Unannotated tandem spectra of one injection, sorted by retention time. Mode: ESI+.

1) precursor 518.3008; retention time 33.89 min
{"mz": [73.0475,77.0059,89.0601,95.0164,117.0733,145.0681,147.0474,161.0991,189.0941,191.0735,205.1251,233.1203,239.0945,265.1105,309.1365,321.1729],
 "intensity": [2,19,6,32,15,100,48,7,30,16,2,20,7,6,3,64]}

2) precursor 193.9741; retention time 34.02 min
{"mz": [58.0660,59.0499,60.0534,63.9344,64.0166,101.0605,108.9615,125.9644,130.0169,135.0442,135.1173,141.9705,147.9674,148.0271,152.9479,153.0327,170.9585,170.9734],
 "intensity": [32,100,51,6,6,51,38,8,61,83,11,10,7,13,37,24,51,36]}

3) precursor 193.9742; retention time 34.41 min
{"mz": [58.0659,59.0500,60.0533,64.0166,74.0213,74.9116,98.1359,101.0605,107.9603,108.9616,125.9649,130.0172,135.0443,135.1173,147.9672,152.9478,170.9588,170.9737],
 "intensity": [29,100,50,9,5,6,7,57,8,50,9,95,96,9,8,41,57,27]}

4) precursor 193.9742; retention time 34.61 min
{"mz": [58.0659,59.0500,60.0533,101.0604,108.9614,111.9690,111.9850,112.0067,118.0946,119.0704,125.9649,129.0202,130.0167,135.0443,135.1176,142.9784,148.0278,152.9483,153.0333,155.9751,170.9594,170.9724,177.1870,193.9747],
 "intensity": [28,100,30,50,53,7,6,8,8,6,10,6,62,87,8,11,25,44,10,8,42,19,5,7]}

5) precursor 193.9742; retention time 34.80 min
{"mz": [58.0659,59.0501,60.0534,64.0165,78.9366,93.9725,101.0604,108.9616,112.0069,125.9654,130.0171,135.0444,142.9781,148.0272,152.9467,153.0329,170.9585,170.9726,177.1128,192.1538,193.9745],
 "intensity": [36,97,43,8,6,8,54,43,7,7,71,100,9,12,53,8,48,21,9,7,11]}

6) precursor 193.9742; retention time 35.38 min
{"mz": [58.0659,59.0500,60.0534,64.0164,69.9181,101.0602,107.9603,108.9618,120.1290,130.0169,135.0443,141.9698,142.9772,147.9664,148.0269,152.9489,155.9749,170.9588,170.9731],
 "intensity": [15,100,45,6,6,37,10,46,6,64,92,6,6,8,9,37,7,49,23]}

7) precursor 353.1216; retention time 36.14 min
{"mz": [57.0707,59.9911,88.0222,89.0427,116.0533,148.0251,172.1156,204.0878],
 "intensity": [14,7,8,3,75,7,100,26]}

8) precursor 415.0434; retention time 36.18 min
{"mz": [57.0708,59.9911,80.9484,88.0222,90.9771,116.0533,128.1439,172.1156,220.9341,229.9735,286.0366,415.0430],
 "intensity": [11,7,2,8,3,69,8,36,2,14,2,100]}

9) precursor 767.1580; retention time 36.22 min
{"mz": [57.0708,88.0222,116.0533,128.1437,172.1156,229.9733,286.0356,358.9803,415.0431,471.1056],
 "intensity": [2,3,28,3,17,9,2,16,100,17]}

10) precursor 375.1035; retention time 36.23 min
{"mz": [57.0709,59.9911,90.9771,116.0535,171.0148,172.1158,227.0777,246.8594,306.8964,316.7935,327.1194,375.1025],
 "intensity": [7,5,23,37,54,31,100,7,5,3,3,90]}

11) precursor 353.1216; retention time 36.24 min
{"mz": [57.0707,59.9911,88.0222,89.0426,116.0533,148.0251,172.1156,204.0878],
 "intensity": [13,7,7,3,73,6,100,25]}

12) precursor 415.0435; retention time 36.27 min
{"mz": [57.0707,59.9910,88.0222,90.9771,116.0533,128.1438,172.1156,220.9346,229.9732,286.0357,288.9220,415.0429],
 "intensity": [9,8,9,5,75,7,40,2,18,4,2,100]}

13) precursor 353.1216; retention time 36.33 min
{"mz": [57.0707,59.9911,88.0222,89.0426,116.0533,148.0251,172.1157,204.0878],
 "intensity": [14,7,8,3,75,7,100,25]}

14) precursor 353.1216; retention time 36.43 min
{"mz": [57.0707,59.9911,88.0222,89.0426,116.0533,148.0252,172.1157,204.0878],
 "intensity": [14,6,8,3,73,6,100,25]}

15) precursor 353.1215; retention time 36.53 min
{"mz": [57.0707,59.9910,88.0222,89.0426,116.0533,148.0249,172.1156,204.0879],
 "intensity": [13,8,9,3,74,7,100,24]}

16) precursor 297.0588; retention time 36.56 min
{"mz": [59.9910,88.0222,88.0763,100.0763,116.0533,148.0251,214.9176,232.9284,250.9389,256.2637],
 "intensity": [2,13,2,3,65,15,2,12,6,100]}

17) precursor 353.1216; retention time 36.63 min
{"mz": [57.0707,59.9911,80.9484,88.0223,89.0427,116.0533,148.0252,172.1157,204.0879],
 "intensity": [14,7,2,7,4,74,6,100,27]}

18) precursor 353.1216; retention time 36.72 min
{"mz": [57.0707,59.9911,88.0221,89.0425,116.0533,148.0253,172.1157,204.0878],
 "intensity": [14,8,7,2,73,5,100,24]}

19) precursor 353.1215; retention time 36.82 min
{"mz": [57.0707,59.9911,88.0222,89.0423,116.0532,148.0249,172.1156,204.0878],
 "intensity": [14,8,6,3,73,5,100,23]}

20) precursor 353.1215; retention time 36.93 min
{"mz": [57.0707,59.9911,88.0221,89.0426,116.0533,148.0253,172.1157,204.0878],
 "intensity": [13,6,8,4,76,5,100,27]}

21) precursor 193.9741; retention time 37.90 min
{"mz": [58.0660,59.0500,60.0534,66.9114,75.0451,101.0604,107.0493,108.9617,115.0761,118.0948,130.0169,135.0443,135.1175,152.9481,170.9595,170.9841],
 "intensity": [25,100,41,5,5,58,5,33,7,6,56,65,10,31,39,8]}

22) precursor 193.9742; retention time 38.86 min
{"mz": [57.0344,58.0660,59.0500,60.0533,101.0605,103.0761,107.9605,108.9614,118.0949,130.0169,135.0445,135.1178,152.9480,153.0325,170.9586,176.1073,177.1126],
 "intensity": [9,19,100,43,41,6,7,25,6,49,60,6,25,6,22,4,11]}

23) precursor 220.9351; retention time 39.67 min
{"mz": [59.0500,80.9484,87.0447,89.0603,90.9772,101.0602,104.1074,117.0917],
 "intensity": [39,11,64,2,100,25,3,3]}

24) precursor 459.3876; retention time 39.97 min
{"mz": [55.0187,57.0708,71.0863,73.0292,85.1019,99.1177,105.0011,113.1330,169.1947,219.1779,241.2167,273.1886,291.1995,459.3872],
 "intensity": [20,49,51,100,38,8,4,5,6,7,13,39,3,42]}

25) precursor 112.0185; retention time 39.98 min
{"mz": [56.8957,68.0502,71.0611,79.9972,89.0025,98.0078,106.1032,112.0189],
 "intensity": [2,3,4,3,100,55,2,3]}

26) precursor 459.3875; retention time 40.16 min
{"mz": [55.0187,57.0707,71.0863,73.0292,83.0859,85.1019,99.1174,105.0007,113.1327,169.1961,201.1673,219.1781,241.2165,273.1886,291.1989,459.3873],
 "intensity": [21,48,57,100,3,40,9,4,5,5,3,7,14,36,6,41]}

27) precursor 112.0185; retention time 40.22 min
{"mz": [69.0535,88.0050,89.0027,98.0079,100.0124,107.0127,112.0183],
 "intensity": [3,7,100,61,3,3,4]}

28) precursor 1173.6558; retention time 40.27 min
{"mz": [263.1983,313.1812,553.3909,643.2538],
 "intensity": [2,45,100,30]}

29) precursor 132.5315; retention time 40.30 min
{"mz": [60.0453,79.9970,86.0972,88.0049,89.0027,97.0102,98.0079,100.0148,101.0117,112.0185,114.0917,117.9600,118.9678],
 "intensity": [2,5,3,4,100,3,45,6,8,14,6,18,3]}

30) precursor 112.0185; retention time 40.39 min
{"mz": [83.0859,89.0026,98.0078],
 "intensity": [4,100,55]}

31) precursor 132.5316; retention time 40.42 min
{"mz": [79.9973,86.0971,88.0049,89.0027,97.0100,98.0079,100.0147,101.0118,107.0132,112.0184,114.0919,117.9600,118.9682],
 "intensity": [4,3,6,100,3,52,5,7,2,18,6,17,5]}

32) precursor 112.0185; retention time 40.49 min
{"mz": [84.0560,89.0025,98.0077],
 "intensity": [5,100,49]}

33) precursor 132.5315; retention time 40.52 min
{"mz": [60.0452,79.9973,86.0972,88.0050,88.0221,89.0026,97.0104,98.0079,100.0144,101.0119,112.0184,114.0917,117.9599,118.9678],
 "intensity": [3,6,3,5,4,100,2,44,4,7,16,9,19,3]}

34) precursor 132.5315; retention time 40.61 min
{"mz": [79.9972,86.0970,88.0050,88.0221,89.0026,97.0100,98.0079,100.0152,101.0118,107.0132,112.0184,114.0917,117.9599,118.9681],
 "intensity": [7,4,7,2,100,4,53,5,8,2,17,5,21,4]}

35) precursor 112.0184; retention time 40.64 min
{"mz": [63.9768,70.0663,71.0614,89.0026,98.0078],
 "intensity": [3,3,5,100,56]}

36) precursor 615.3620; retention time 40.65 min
{"mz": [89.0605,110.9756,128.9863,133.0858,142.9480,160.9581,178.9684,196.9790,243.1633,261.1743,287.1352,297.1735,305.1454,311.1358,315.1845,329.1460,347.1569,351.1837,370.1732,375.1523,401.1676,416.2585,615.3612],
 "intensity": [8,5,4,5,2,13,22,7,15,8,6,4,5,6,4,79,29,2,6,9,30,2,100]}

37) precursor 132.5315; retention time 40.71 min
{"mz": [60.0451,79.9973,86.0971,88.0049,89.0026,97.0102,98.0078,100.0151,101.0118,107.0131,112.0184,114.0920,117.9600,118.9678],
 "intensity": [2,5,2,5,100,3,48,3,8,3,17,6,19,5]}

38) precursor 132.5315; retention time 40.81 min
{"mz": [79.9972,86.0971,88.0050,89.0026,97.0101,98.0079,100.0142,101.0119,107.0130,112.0184,114.0919,117.9600,118.9679],
 "intensity": [5,4,7,100,3,48,3,7,3,18,5,18,5]}

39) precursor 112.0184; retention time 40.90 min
{"mz": [73.9164,89.0026,98.0078],
 "intensity": [4,100,52]}

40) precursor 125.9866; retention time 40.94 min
{"mz": [83.0137,84.9604,85.0768,92.0185,102.9707,120.9812,125.9858],
 "intensity": [5,100,7,3,13,3,4]}

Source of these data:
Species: Piper betle
Acquired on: Q Exactive
Sample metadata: material: stem
Dataset: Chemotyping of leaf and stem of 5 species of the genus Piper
